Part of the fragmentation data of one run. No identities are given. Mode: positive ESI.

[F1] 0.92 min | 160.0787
160.075 | 999
118.067 | 112
130.071 | 84
117.056 | 77
119.061 | 77
132.078 | 72
105.074 | 65
116.055 | 63

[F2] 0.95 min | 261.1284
107.050 | 999
154.076 | 358
136.074 | 347
98.062 | 259
155.088 | 151
121.066 | 125
188.104 | 123
119.046 | 108
120.084 | 108
116.073 | 105
86.097 | 101
137.076 | 92
118.069 | 86
156.085 | 86
71.068 | 83
153.068 | 79
231.028 | 79
147.042 | 77
209.032 | 75
172.053 | 70
244.093 | 70
68.055 | 68

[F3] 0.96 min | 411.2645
213.125 | 999
261.125 | 171
214.125 | 146
116.067 | 130
187.091 | 86
70.062 | 83
281.078 | 83
364.671 | 83
218.115 | 79
169.057 | 77
241.085 | 75
371.118 | 75
171.146 | 73
291.148 | 71
117.067 | 68
130.064 | 60
165.102 | 58
262.048 | 58
299.274 | 58
240.007 | 56
259.105 | 56
312.193 | 56

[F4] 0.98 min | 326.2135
213.125 | 999
214.123 | 136
183.150 | 129
116.073 | 111
70.064 | 105
86.097 | 93
229.156 | 50
215.138 | 40
98.063 | 30
293.829 | 24
250.115 | 24
144.073 | 23
255.303 | 23
266.160 | 23
273.079 | 22
149.128 | 21
185.165 | 21
311.110 | 21
117.081 | 20

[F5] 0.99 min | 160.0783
160.077 | 999
118.064 | 147
117.053 | 135
131.073 | 123
158.062 | 82
132.092 | 72
97.015 | 63
91.058 | 55
142.065 | 51

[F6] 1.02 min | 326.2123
213.124 | 999
116.073 | 251
70.066 | 150
229.156 | 123
183.150 | 121
214.124 | 108
215.142 | 81
86.095 | 78
250.095 | 65
211.140 | 53
150.072 | 48
235.076 | 41
277.101 | 39
135.120 | 37
118.076 | 36
153.124 | 35
257.068 | 34
200.985 | 33
117.073 | 31
98.057 | 30
86.032 | 29
185.161 | 29

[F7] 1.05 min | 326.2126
213.125 | 999
116.072 | 156
70.065 | 148
183.149 | 142
214.125 | 138
86.097 | 100
229.157 | 78
98.060 | 57
240.116 | 51
311.132 | 49
72.082 | 48
215.138 | 48
241.045 | 48
281.078 | 44
211.075 | 43
211.149 | 39
247.050 | 39
69.073 | 36
246.099 | 36
172.924 | 34
216.152 | 34
254.112 | 34

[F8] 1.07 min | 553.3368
244.130 | 999
211.143 | 185
147.077 | 176
231.096 | 171
320.078 | 148
208.104 | 111
376.165 | 111
245.133 | 108
280.010 | 105
253.107 | 102
263.039 | 102
269.122 | 102
110.071 | 97
84.081 | 94
364.099 | 94
395.064 | 94
419.280 | 91
264.219 | 88
276.979 | 88
288.143 | 88
536.243 | 88
183.147 | 85

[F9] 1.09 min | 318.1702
300.171 | 999
244.166 | 481
147.110 | 401
227.121 | 368
120.084 | 245
301.180 | 224
125.066 | 196
203.126 | 172
153.096 | 169
130.087 | 162
197.082 | 135
255.115 | 132
129.093 | 123
253.097 | 123
260.056 | 113
239.110 | 110
165.077 | 107
178.066 | 104
226.161 | 104
163.073 | 101
181.098 | 101
132.070 | 98

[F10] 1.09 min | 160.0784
160.077 | 999
89.038 | 95
118.067 | 84
132.082 | 75
139.994 | 63
84.954 | 61
105.067 | 56
117.053 | 55
93.064 | 47
145.051 | 40
71.958 | 31

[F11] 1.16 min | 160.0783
160.077 | 999
117.057 | 263
142.063 | 141
118.066 | 88
78.045 | 72
113.033 | 62
105.051 | 60
135.061 | 60
91.070 | 55
130.071 | 55
115.052 | 53
140.055 | 50
95.048 | 44
97.009 | 44
93.064 | 37
77.038 | 28

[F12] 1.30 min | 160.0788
160.077 | 999
95.048 | 140
117.060 | 132
118.062 | 77
77.034 | 69
142.071 | 69
130.067 | 67
131.061 | 59
75.023 | 56
115.061 | 50
132.085 | 50
93.064 | 46
133.046 | 44
140.946 | 42

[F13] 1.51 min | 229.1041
181.100 | 999
125.075 | 127
70.067 | 102
153.104 | 84
179.131 | 66
192.059 | 56
182.104 | 54
196.081 | 53
212.030 | 53
102.968 | 51
153.026 | 48
170.057 | 48
224.086 | 48
128.051 | 46
122.036 | 44
126.075 | 43
223.076 | 43
165.020 | 40
216.969 | 40
186.970 | 38
189.023 | 38
105.035 | 35

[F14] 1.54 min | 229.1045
181.098 | 999
125.073 | 152
182.099 | 114
153.100 | 86
177.140 | 68
191.070 | 62
193.022 | 57
184.121 | 54
187.938 | 54
174.992 | 48
84.046 | 46
202.079 | 46
211.149 | 46
154.072 | 43
223.752 | 43
168.957 | 38
108.061 | 36
126.075 | 36
101.897 | 32
181.991 | 32
203.059 | 30
180.212 | 25

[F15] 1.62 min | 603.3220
244.133 | 999
227.104 | 234
169.133 | 174
303.145 | 126
147.076 | 123
292.050 | 123
245.139 | 120
488.005 | 114
306.896 | 111
480.208 | 111
197.127 | 107
342.165 | 107
98.066 | 104
224.057 | 101
243.153 | 101
512.092 | 101
475.054 | 98
112.079 | 95
185.082 | 95
309.167 | 95
471.172 | 95
601.135 | 92

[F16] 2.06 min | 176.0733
159.069 | 999
130.065 | 318
119.040 | 197
160.071 | 149
174.091 | 124
134.055 | 101
160.127 | 101
104.070 | 88
148.040 | 83
117.060 | 78
156.981 | 78
158.053 | 78
108.041 | 73
81.075 | 68
132.041 | 68
120.047 | 66
158.968 | 55

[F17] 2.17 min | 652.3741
314.173 | 999
339.202 | 198
315.173 | 159
217.118 | 122
322.179 | 103
209.093 | 100
340.207 | 98
634.359 | 85
208.108 | 77
321.197 | 75
276.173 | 58
635.351 | 57
427.262 | 55
226.126 | 55
419.234 | 50
296.175 | 50
391.232 | 48
436.247 | 48
219.133 | 41
211.147 | 35
218.127 | 34
86.097 | 33

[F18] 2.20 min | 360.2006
229.157 | 999
70.066 | 184
230.162 | 126
104.052 | 84
217.137 | 73
181.098 | 65
107.050 | 57
247.105 | 52
73.081 | 49
183.146 | 49
275.122 | 49
330.122 | 49
86.095 | 48
113.108 | 47
212.141 | 47
225.070 | 45
250.085 | 45
311.110 | 45
240.052 | 42
84.046 | 39
223.085 | 39
254.011 | 39

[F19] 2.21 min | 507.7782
217.122 | 999
314.170 | 758
474.209 | 597
266.125 | 370
110.070 | 340
363.182 | 287
191.083 | 281
218.124 | 273
315.163 | 273
318.156 | 268
346.155 | 265
491.228 | 254
211.142 | 252
237.113 | 209
473.235 | 193
235.121 | 163
239.139 | 163
328.171 | 155
199.109 | 142
448.265 | 142
475.204 | 139
345.160 | 129

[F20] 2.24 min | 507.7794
217.119 | 999
314.176 | 697
363.182 | 307
474.210 | 305
266.127 | 260
345.165 | 223
237.116 | 216
110.073 | 191
218.125 | 191
296.162 | 191
473.219 | 176
346.157 | 169
446.222 | 154
155.091 | 147
191.082 | 141
300.148 | 129
491.233 | 129
183.146 | 128
235.120 | 123
328.685 | 116
249.096 | 108
213.125 | 94

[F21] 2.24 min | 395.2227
266.124 | 999
110.072 | 953
217.117 | 768
155.095 | 339
285.092 | 326
70.065 | 277
181.098 | 212
276.165 | 209
209.092 | 206
193.138 | 190
249.092 | 185
207.117 | 174
262.096 | 174
329.076 | 171
211.146 | 149
245.107 | 141
320.192 | 138
281.099 | 130
339.205 | 130
364.178 | 130
267.091 | 125
126.050 | 122

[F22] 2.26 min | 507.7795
217.120 | 999
314.171 | 427
363.179 | 352
474.210 | 322
346.155 | 254
266.126 | 235
110.071 | 226
191.082 | 225
181.100 | 153
235.122 | 143
345.171 | 142
473.224 | 122
208.108 | 118
237.122 | 116
249.100 | 106
364.182 | 104
209.100 | 103
491.237 | 94
155.095 | 89
315.175 | 88
180.115 | 87
199.112 | 87

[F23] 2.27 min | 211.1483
154.074 | 999
138.131 | 595
70.064 | 246
84.960 | 238
183.149 | 215
86.097 | 191
71.068 | 176
155.085 | 173
95.072 | 160
98.059 | 150
184.160 | 142
153.065 | 135
127.079 | 106
173.041 | 96
193.144 | 93
110.058 | 88
139.135 | 83
194.060 | 83
166.111 | 80
137.069 | 78
155.154 | 78
122.946 | 75

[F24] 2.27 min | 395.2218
110.072 | 999
217.119 | 543
266.128 | 409
155.097 | 356
249.096 | 306
285.088 | 295
181.102 | 285
211.146 | 227
287.105 | 158
70.065 | 148
300.156 | 145
329.086 | 134
216.127 | 129
193.102 | 124
363.166 | 124
226.123 | 113
279.143 | 113
256.945 | 105
227.073 | 100
275.140 | 100
345.170 | 100
96.095 | 97

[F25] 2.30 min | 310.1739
244.165 | 999
217.131 | 550
147.116 | 440
226.154 | 354
300.169 | 250
263.139 | 217
227.126 | 140
181.093 | 134
234.093 | 128
130.083 | 116
186.064 | 116
204.050 | 110
205.062 | 110
180.130 | 107
195.083 | 107
85.066 | 104
157.030 | 104
99.092 | 101
176.022 | 101
189.041 | 101
71.067 | 98
166.119 | 92

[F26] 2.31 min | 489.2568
245.117 | 999
217.134 | 452
244.129 | 419
211.145 | 308
341.181 | 292
261.127 | 280
233.129 | 261
120.081 | 237
183.147 | 236
70.066 | 209
246.116 | 146
147.081 | 138
116.070 | 110
136.081 | 105
263.137 | 103
324.151 | 100
279.140 | 89
247.115 | 83
266.123 | 67
126.057 | 66
339.138 | 65
333.722 | 60

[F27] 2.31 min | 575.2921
428.212 | 999
245.130 | 789
217.129 | 627
244.133 | 561
331.162 | 511
120.079 | 198
226.129 | 198
314.142 | 189
129.099 | 177
332.116 | 170
429.227 | 155
218.139 | 148
216.100 | 141
234.112 | 141
323.180 | 134
347.140 | 134
246.137 | 130
495.740 | 125
126.054 | 111
215.146 | 111
341.193 | 108
417.186 | 108

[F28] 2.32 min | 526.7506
244.133 | 999
147.074 | 376
227.098 | 162
155.091 | 146
211.150 | 128
217.124 | 128
245.137 | 126
347.149 | 124
130.052 | 104
453.169 | 102
148.079 | 100
296.150 | 97
363.146 | 91
405.168 | 91
356.153 | 89
412.703 | 85
307.143 | 83
314.192 | 83
169.086 | 81
254.143 | 75
380.225 | 75
484.030 | 75

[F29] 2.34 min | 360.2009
229.157 | 999
230.159 | 180
263.139 | 102
70.064 | 70
120.081 | 70
104.053 | 57
312.192 | 53
217.132 | 47
201.114 | 46
213.126 | 40
183.152 | 39
247.106 | 38
236.074 | 33
185.124 | 30
181.094 | 27
86.099 | 26
116.072 | 24
279.112 | 24
176.801 | 21
310.167 | 20

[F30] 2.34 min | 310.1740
244.164 | 999
217.132 | 417
70.064 | 371
147.114 | 344
226.156 | 318
245.161 | 200
300.167 | 173
129.104 | 145
125.075 | 131
116.069 | 126
104.054 | 124
265.070 | 107
227.141 | 105
209.122 | 93
158.094 | 91
120.081 | 89
201.102 | 84
148.116 | 82
221.110 | 82
218.144 | 80
84.079 | 78
115.089 | 78

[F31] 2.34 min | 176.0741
159.069 | 999
130.066 | 335
158.062 | 180
176.072 | 176
120.046 | 99
160.070 | 82
92.047 | 63
174.095 | 49
93.056 | 46
144.046 | 35
150.033 | 35
78.039 | 32
148.065 | 28
134.061 | 27
91.043 | 25
117.057 | 24
118.069 | 24
162.058 | 24
77.039 | 22
161.054 | 22

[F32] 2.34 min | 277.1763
183.149 | 999
70.066 | 532
169.135 | 478
211.145 | 474
147.079 | 434
227.102 | 364
86.094 | 320
244.132 | 240
84.046 | 207
130.050 | 170
194.134 | 153
170.138 | 130
151.959 | 126
264.208 | 122
184.077 | 114
184.159 | 105
197.123 | 99
98.058 | 95
245.130 | 93
137.077 | 87
270.179 | 85
166.136 | 83

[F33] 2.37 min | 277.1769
169.135 | 999
183.151 | 961
211.145 | 869
147.077 | 533
70.065 | 526
130.051 | 471
227.104 | 471
84.045 | 418
244.128 | 280
184.152 | 250
264.200 | 248
212.151 | 240
197.131 | 230
86.097 | 193
165.138 | 188
153.138 | 150
98.063 | 148
194.120 | 145
151.128 | 120
142.114 | 113
202.089 | 110
223.091 | 103

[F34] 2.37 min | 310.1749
244.168 | 999
147.113 | 539
217.130 | 364
130.086 | 247
104.056 | 188
245.173 | 184
209.133 | 139
226.157 | 134
70.065 | 128
227.135 | 126
120.083 | 102
300.170 | 101
301.174 | 101
84.045 | 77
183.094 | 72
203.108 | 72
213.127 | 69
199.992 | 67
85.090 | 57
169.074 | 54
230.138 | 54
129.109 | 53

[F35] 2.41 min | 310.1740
244.170 | 999
147.113 | 586
217.135 | 397
70.067 | 348
84.081 | 263
226.159 | 248
245.161 | 237
130.089 | 201
120.083 | 198
129.105 | 182
300.174 | 169
104.053 | 130
218.138 | 111
210.132 | 85
227.151 | 71
106.050 | 56
211.141 | 54
148.114 | 53
172.112 | 45
246.155 | 44
131.091 | 38
124.078 | 37

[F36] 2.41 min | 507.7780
217.119 | 999
474.215 | 405
473.222 | 330
314.176 | 307
266.126 | 276
345.168 | 259
195.121 | 236
237.122 | 234
328.160 | 234
363.175 | 228
181.097 | 211
215.144 | 194
249.101 | 192
491.239 | 186
209.090 | 184
226.124 | 182
315.177 | 182
346.157 | 182
227.111 | 180
312.197 | 180
229.155 | 169
218.123 | 153

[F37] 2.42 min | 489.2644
341.184 | 999
261.126 | 994
211.148 | 970
244.130 | 970
233.130 | 927
245.125 | 885
217.136 | 854
183.151 | 585
136.075 | 570
279.139 | 292
342.187 | 252
120.084 | 247
70.066 | 237
212.144 | 199
376.193 | 197
116.076 | 190
263.136 | 188
147.077 | 184
227.104 | 149
377.189 | 134
374.208 | 123
184.154 | 118

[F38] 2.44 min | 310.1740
244.168 | 999
217.134 | 746
147.114 | 636
120.082 | 449
70.068 | 346
226.158 | 308
84.081 | 291
130.088 | 254
300.174 | 237
245.161 | 184
104.056 | 176
227.144 | 104
209.131 | 91
129.104 | 82
181.099 | 80
218.135 | 78
199.124 | 60
131.091 | 55
301.168 | 55
121.083 | 49
125.072 | 47
135.091 | 42

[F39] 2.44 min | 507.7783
217.121 | 999
314.177 | 605
474.213 | 483
363.184 | 368
266.123 | 267
227.121 | 232
346.158 | 231
181.097 | 193
235.126 | 191
245.126 | 191
473.227 | 176
345.168 | 145
70.064 | 143
255.118 | 140
392.167 | 130
446.222 | 127
110.070 | 125
183.117 | 120
443.220 | 120
182.109 | 115
246.116 | 115
328.163 | 115

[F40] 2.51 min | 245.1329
154.075 | 999
120.083 | 417
172.111 | 201
137.073 | 131
153.068 | 92
84.046 | 85
245.133 | 79
218.142 | 74
121.087 | 63
58.023 | 57
103.056 | 51
126.079 | 51
91.058 | 48
177.048 | 48
162.038 | 47
173.126 | 47
165.062 | 45
197.002 | 45
174.117 | 44
228.108 | 44
190.112 | 42
155.077 | 41

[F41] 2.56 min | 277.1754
167.083 | 999
195.077 | 649
86.098 | 538
70.065 | 512
183.148 | 441
212.103 | 337
196.058 | 193
229.158 | 190
178.060 | 180
211.068 | 177
193.139 | 175
184.113 | 167
125.074 | 145
194.087 | 134
234.159 | 134
220.149 | 122
263.147 | 119
210.012 | 112
240.140 | 101
173.067 | 96
155.079 | 94
185.098 | 94

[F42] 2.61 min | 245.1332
154.073 | 999
172.111 | 253
153.068 | 249
120.083 | 237
217.137 | 162
98.060 | 154
103.054 | 125
155.076 | 107
137.074 | 63
99.048 | 56
127.043 | 56
200.104 | 56
156.049 | 53
173.134 | 49
189.133 | 47
116.062 | 46
125.063 | 43
70.067 | 39
126.086 | 39
132.078 | 38
174.117 | 36
205.017 | 36

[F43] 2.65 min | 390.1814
345.672 | 999
346.169 | 584
272.134 | 448
271.128 | 277
262.121 | 242
381.668 | 233
260.123 | 223
346.689 | 217
177.064 | 206
337.161 | 190
224.103 | 182
309.135 | 168
259.131 | 163
209.089 | 157
295.121 | 157
300.153 | 149
203.105 | 147
215.104 | 147
354.663 | 141
277.128 | 138
273.140 | 130
313.115 | 130

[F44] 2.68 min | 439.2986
211.147 | 999
183.152 | 979
229.157 | 216
326.209 | 160
116.072 | 111
212.148 | 110
86.097 | 106
70.065 | 82
184.152 | 67
324.228 | 52
98.060 | 39
230.159 | 23
327.211 | 23
126.057 | 21

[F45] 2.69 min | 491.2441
245.129 | 999
263.141 | 797
217.133 | 765
376.161 | 679
201.108 | 424
229.110 | 400
360.188 | 270
377.178 | 265
181.096 | 260
104.051 | 255
218.137 | 255
227.103 | 255
120.081 | 224
230.109 | 191
264.140 | 169
199.107 | 157
328.165 | 136
261.126 | 124
70.065 | 114
166.086 | 112
185.118 | 107
190.085 | 105

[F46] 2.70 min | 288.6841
110.072 | 999
223.160 | 412
116.075 | 370
178.134 | 365
183.154 | 144
158.062 | 124
234.129 | 112
95.060 | 97
111.075 | 95
251.148 | 95
86.095 | 81
176.132 | 81
186.099 | 75
233.135 | 73
174.074 | 71
143.090 | 69
179.139 | 65
181.030 | 63
206.121 | 63
210.067 | 63
215.011 | 63
70.067 | 61

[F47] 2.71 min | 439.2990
211.147 | 999
183.151 | 894
229.157 | 239
326.209 | 192
86.097 | 132
70.066 | 103
212.148 | 96
116.072 | 92
184.153 | 80
324.229 | 61
98.061 | 33
327.212 | 30
126.056 | 26
230.158 | 25
255.173 | 22

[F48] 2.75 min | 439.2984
211.146 | 999
183.151 | 761
229.157 | 265
326.208 | 219
212.148 | 105
86.096 | 98
116.072 | 97
324.226 | 60
184.153 | 54
70.066 | 46
126.055 | 41
327.215 | 31
230.161 | 27
185.159 | 22

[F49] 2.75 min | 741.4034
230.115 | 999
512.289 | 735
484.292 | 551
741.394 | 546
337.226 | 442
365.220 | 390
155.082 | 336
183.151 | 275
245.133 | 274
513.289 | 211
252.139 | 205
240.173 | 179
302.149 | 148
217.136 | 137
338.232 | 114
594.328 | 112
231.116 | 106
485.293 | 100
595.332 | 97
268.167 | 89
399.203 | 82
366.227 | 80

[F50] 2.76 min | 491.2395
376.171 | 999
245.132 | 887
217.135 | 800
263.141 | 771
201.107 | 622
120.083 | 509
229.105 | 446
104.054 | 439
328.168 | 393
181.097 | 309
360.192 | 230
377.172 | 209
264.136 | 187
116.071 | 169
70.067 | 139
218.137 | 128
358.158 | 116
246.132 | 105
361.198 | 99
136.076 | 84
203.097 | 84
173.111 | 71

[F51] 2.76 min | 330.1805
169.096 | 999
298.156 | 694
245.129 | 550
217.135 | 534
141.103 | 527
70.066 | 483
120.081 | 446
270.164 | 372
199.113 | 275
102.056 | 220
299.168 | 213
227.106 | 183
118.086 | 180
236.074 | 164
170.100 | 155
84.049 | 148
183.118 | 120
316.173 | 118
262.100 | 113
225.110 | 95
247.174 | 95
200.120 | 90

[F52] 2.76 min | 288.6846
110.072 | 999
223.156 | 507
178.134 | 411
251.151 | 144
116.071 | 107
93.046 | 101
86.094 | 97
210.095 | 93
224.159 | 81
121.038 | 70
117.074 | 62
179.139 | 58
206.125 | 55
83.055 | 44
192.152 | 44
120.079 | 42
149.105 | 42
189.076 | 42
150.071 | 41
125.082 | 39
81.046 | 38
145.054 | 38

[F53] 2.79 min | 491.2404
376.168 | 999
217.135 | 871
245.132 | 524
263.142 | 462
201.110 | 460
104.055 | 341
229.101 | 336
360.196 | 336
120.082 | 310
70.067 | 174
358.163 | 167
116.069 | 166
377.172 | 163
328.168 | 152
181.096 | 107
202.108 | 100
170.052 | 97
136.074 | 94
218.132 | 89
230.112 | 89
329.178 | 78
378.190 | 73

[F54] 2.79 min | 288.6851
110.073 | 999
178.135 | 722
223.157 | 599
251.152 | 512
116.076 | 467
206.132 | 321
224.157 | 164
86.097 | 155
252.151 | 132
179.136 | 130
166.099 | 100
183.145 | 98
70.066 | 93
181.112 | 91
135.076 | 75
234.125 | 73
83.058 | 70
155.094 | 66
213.089 | 66
146.082 | 64
187.144 | 62
207.134 | 62

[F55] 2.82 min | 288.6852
110.072 | 999
178.133 | 623
223.156 | 496
95.059 | 198
116.071 | 158
251.149 | 111
86.096 | 100
70.065 | 98
138.075 | 92
179.137 | 87
206.131 | 84
83.062 | 67
93.044 | 66
111.075 | 54
183.148 | 50
224.163 | 46
71.063 | 44
203.122 | 41
102.025 | 40
209.098 | 40
158.029 | 38
176.062 | 37

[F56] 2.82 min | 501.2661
230.114 | 999
337.222 | 731
183.147 | 307
231.119 | 284
261.124 | 282
155.079 | 270
229.104 | 245
318.151 | 240
252.136 | 233
204.141 | 203
184.079 | 186
213.088 | 175
269.159 | 170
70.068 | 165
399.208 | 158
409.209 | 158
217.128 | 156
233.136 | 147
245.128 | 142
156.080 | 135
277.103 | 130
365.215 | 130

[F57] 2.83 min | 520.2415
475.730 | 999
394.199 | 728
391.682 | 679
476.231 | 561
476.727 | 347
430.187 | 286
372.678 | 275
136.078 | 244
392.698 | 235
373.675 | 223
422.703 | 214
271.130 | 212
463.216 | 212
392.191 | 210
310.153 | 205
319.160 | 194
512.210 | 192
338.153 | 185
345.674 | 176
462.722 | 174
276.115 | 167
394.692 | 167

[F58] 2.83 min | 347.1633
136.079 | 999
301.146 | 821
310.147 | 756
319.659 | 735
272.138 | 713
319.159 | 670
250.116 | 443
310.664 | 437
259.125 | 432
91.053 | 389
199.129 | 356
300.129 | 346
333.155 | 340
286.122 | 330
298.072 | 275
332.671 | 270
119.048 | 265
249.151 | 259
265.131 | 248
324.143 | 243
200.767 | 238
153.045 | 227

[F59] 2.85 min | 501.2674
230.114 | 999
213.086 | 462
155.083 | 400
183.149 | 349
337.228 | 343
261.125 | 266
233.128 | 260
70.063 | 228
245.131 | 226
229.096 | 193
252.136 | 181
301.193 | 163
365.220 | 160
136.076 | 157
217.132 | 152
231.119 | 145
469.239 | 145
204.137 | 136
338.224 | 130
387.187 | 127
484.304 | 124
240.173 | 121

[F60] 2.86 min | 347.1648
310.148 | 999
136.078 | 854
272.136 | 602
271.119 | 477
91.056 | 445
319.151 | 412
249.098 | 338
338.163 | 329
332.662 | 268
119.049 | 264
300.135 | 261
205.089 | 239
281.135 | 235
107.045 | 226
224.095 | 222
285.119 | 222
262.128 | 219
194.108 | 216
273.141 | 216
267.114 | 206
263.137 | 203
258.114 | 197

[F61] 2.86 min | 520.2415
475.728 | 999
476.230 | 672
391.682 | 643
394.199 | 554
463.208 | 326
272.132 | 300
430.186 | 251
476.728 | 225
136.078 | 173
345.670 | 165
454.212 | 158
392.188 | 155
463.707 | 154
276.124 | 151
310.151 | 151
301.150 | 135
381.686 | 129
372.679 | 127
393.176 | 127
395.201 | 114
511.720 | 110
440.213 | 107

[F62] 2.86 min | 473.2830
229.157 | 999
217.137 | 426
120.079 | 196
230.158 | 140
245.130 | 129
151.057 | 85
70.065 | 79
263.143 | 57
183.148 | 53
347.769 | 48
218.141 | 47
73.043 | 45
127.057 | 45
138.033 | 42
470.757 | 42
341.151 | 41
212.095 | 39
317.119 | 39
324.212 | 39
157.069 | 38
347.662 | 38
158.109 | 37

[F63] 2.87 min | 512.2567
230.117 | 999
136.076 | 579
394.189 | 503
213.089 | 479
217.135 | 406
233.131 | 387
155.083 | 368
183.148 | 313
337.224 | 292
284.137 | 237
245.137 | 221
359.202 | 221
229.150 | 216
252.132 | 216
467.723 | 216
366.227 | 214
394.694 | 214
70.061 | 173
261.119 | 171
302.151 | 169
384.203 | 164
408.191 | 159

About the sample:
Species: Pseudomonas aeruginosa
Instrument: microTOF LC
Study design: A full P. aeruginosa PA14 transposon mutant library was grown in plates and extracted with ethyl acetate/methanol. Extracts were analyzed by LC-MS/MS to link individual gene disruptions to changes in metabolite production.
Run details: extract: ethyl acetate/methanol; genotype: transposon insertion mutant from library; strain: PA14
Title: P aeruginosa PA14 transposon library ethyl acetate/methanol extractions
